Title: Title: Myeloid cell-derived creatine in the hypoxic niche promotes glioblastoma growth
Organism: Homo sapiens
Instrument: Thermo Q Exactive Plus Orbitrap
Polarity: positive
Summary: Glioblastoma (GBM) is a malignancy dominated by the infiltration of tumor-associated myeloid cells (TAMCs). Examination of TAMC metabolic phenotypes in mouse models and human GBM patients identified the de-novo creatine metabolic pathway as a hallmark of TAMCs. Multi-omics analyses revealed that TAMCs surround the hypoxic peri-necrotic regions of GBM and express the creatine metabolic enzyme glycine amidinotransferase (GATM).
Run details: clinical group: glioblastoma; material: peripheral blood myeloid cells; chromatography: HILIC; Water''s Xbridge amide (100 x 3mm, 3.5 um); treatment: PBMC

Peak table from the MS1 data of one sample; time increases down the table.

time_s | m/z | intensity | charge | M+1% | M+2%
722 | 139.0503 | 1.7e4 | - | - | -
722 | 159.0916 | 1.5e4 | - | - | -
724 | 142.9480 | 3.9e5 | - | - | -
724 | 183.9746 | 2.7e5 | - | - | -
724 | 262.9069 | 1.9e5 | - | - | -
724 | 278.8807 | 1.8e5 | - | - | -
724 | 360.8836 | 7.6e4 | - | - | -
724 | 376.8576 | 7.4e4 | - | - | -
724 | 294.8546 | 6.7e4 | - | - | -
724 | 474.9701 | 2.5e4 | - | - | -
724 | 512.7899 | 2.3e4 | - | - | -
724 | 80.0369 | 1.2e4 | - | - | -
726 | 158.9219 | 3.8e5 | - | - | -
726 | 240.9249 | 3.1e5 | - | - | -
726 | 452.9881 | 9.9e4 | - | - | -
726 | 474.8351 | 9.0e4 | - | - | -
726 | 458.8611 | 7.9e4 | - | - | -
726 | 454.9846 | 7.0e4 | - | - | -
726 | 422.9049 | 4.0e4 | - | - | -
726 | 456.9837 | 3.9e4 | - | - | -
726 | 490.8085 | 3.6e4 | - | - | -
726 | 556.8371 | 3.5e4 | - | - | -
726 | 281.9515 | 3.3e4 | - | - | -
726 | 768.7602 | 2.3e4 | - | - | -
726 | 153.0660 | 1.8e4 | - | - | -
726 | 588.7834 | 1.4e4 | - | - | -
728 | 256.8988 | 2.6e5 | - | - | -
728 | 302.9459 | 2.5e5 | - | - | -
728 | 144.9821 | 1.5e5 | - | - | -
728 | 354.8756 | 1.0e5 | - | - | -
728 | 199.9485 | 7.2e4 | - | - | -
728 | 146.9803 | 6.7e4 | - | - | -
728 | 534.8557 | 6.4e4 | - | - | -
728 | 358.8756 | 5.5e4 | - | - | -
728 | 632.8317 | 4.0e4 | - | - | -
728 | 550.9651 | 3.9e4 | - | - | -
728 | 550.8299 | 3.9e4 | - | - | -
728 | 324.9277 | 3.7e4 | - | - | -
728 | 520.8820 | 3.3e4 | - | - | -
728 | 806.8026 | 2.5e4 | - | - | -
